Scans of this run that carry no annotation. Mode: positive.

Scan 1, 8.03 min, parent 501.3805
m/z | 499.289 | 499.333 | 499.379 | 501.379
Height | 7.1 | 8.6 | 8.7 | 100.0

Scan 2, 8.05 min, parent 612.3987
m/z | 117.095 | 313.202 | 331.178 | 447.255 | 447.292 | 448.305 | 563.343 | 583.396 | 583.900 | 612.398
Height | 3.1 | 2.3 | 2.4 | 3.1 | 2.9 | 2.0 | 1.9 | 3.2 | 2.9 | 100.0

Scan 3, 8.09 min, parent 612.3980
m/z | 99.090 | 117.096 | 255.163 | 389.214 | 447.265 | 505.306 | 583.403 | 583.904 | 612.397
Height | 2.2 | 5.2 | 2.1 | 2.8 | 2.2 | 2.4 | 2.1 | 2.8 | 100.0

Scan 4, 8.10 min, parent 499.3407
m/z | 497.362 | 499.342
Height | 16.4 | 100.0

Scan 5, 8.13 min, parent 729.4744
m/z | 99.088 | 117.096 | 157.126 | 175.138 | 233.180 | 389.254 | 391.196 | 507.281 | 681.404 | 729.470
Height | 2.9 | 4.4 | 2.3 | 4.5 | 4.0 | 2.6 | 3.4 | 2.9 | 2.8 | 100.0

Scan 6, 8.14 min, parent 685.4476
m/z | 103.045 | 117.097 | 157.125 | 175.138 | 186.128 | 233.181 | 313.201 | 419.225 | 477.268 | 685.445
Height | 1.8 | 5.1 | 2.1 | 4.6 | 2.0 | 2.6 | 2.3 | 2.4 | 1.9 | 100.0

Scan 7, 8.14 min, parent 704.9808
m/z | 103.046 | 117.096 | 157.106 | 175.139 | 233.180 | 389.256 | 405.216 | 579.334 | 637.380 | 695.414
Height | 33.9 | 100.0 | 30.9 | 73.7 | 48.2 | 29.3 | 32.8 | 39.5 | 30.4 | 30.8

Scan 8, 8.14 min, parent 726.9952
m/z | 103.044 | 117.096 | 175.138 | 233.180 | 235.123 | 391.195 | 681.399 | 722.970 | 723.487 | 723.980
Height | 26.7 | 100.0 | 51.0 | 31.2 | 23.1 | 32.5 | 29.8 | 26.7 | 76.3 | 50.9

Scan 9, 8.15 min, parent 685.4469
m/z | 117.097 | 175.137 | 255.160 | 313.203 | 331.210 | 361.187 | 419.226 | 477.266 | 651.395 | 685.446
Height | 5.7 | 3.4 | 2.0 | 2.2 | 1.8 | 2.3 | 2.4 | 1.8 | 3.4 | 100.0

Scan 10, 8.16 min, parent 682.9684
m/z | 115.080 | 117.096 | 147.071 | 157.126 | 175.137 | 233.180 | 255.162 | 419.231 | 477.264 | 679.446
Height | 40.8 | 100.0 | 35.7 | 35.9 | 98.9 | 45.7 | 41.2 | 40.3 | 62.0 | 44.6

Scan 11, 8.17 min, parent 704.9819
m/z | 103.045 | 117.097 | 175.137 | 186.128 | 233.177 | 331.213 | 389.251 | 405.215 | 678.451 | 701.460
Height | 39.9 | 100.0 | 89.4 | 54.4 | 38.1 | 30.4 | 41.3 | 36.5 | 30.8 | 79.6

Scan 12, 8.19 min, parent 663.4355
m/z | 117.097 | 175.136 | 233.177 | 375.203 | 433.243 | 491.284 | 549.330 | 607.361 | 634.432 | 663.434
Height | 5.6 | 3.7 | 2.8 | 2.6 | 3.0 | 3.6 | 2.4 | 2.7 | 3.0 | 100.0

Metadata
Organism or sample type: Mus musculus
Mass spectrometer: impact
Study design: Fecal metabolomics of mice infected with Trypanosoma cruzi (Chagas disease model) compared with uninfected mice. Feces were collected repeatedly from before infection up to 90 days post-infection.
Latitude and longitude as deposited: 32.84 N, 117.26 W
Health: healthy
Method: LC-MS C18 positive ESI, maXis Impact
Extract: 50% methanol
Material: feces
Time: day 0 post-infection
Infection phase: pre
Treatment: uninfected control
MassIVE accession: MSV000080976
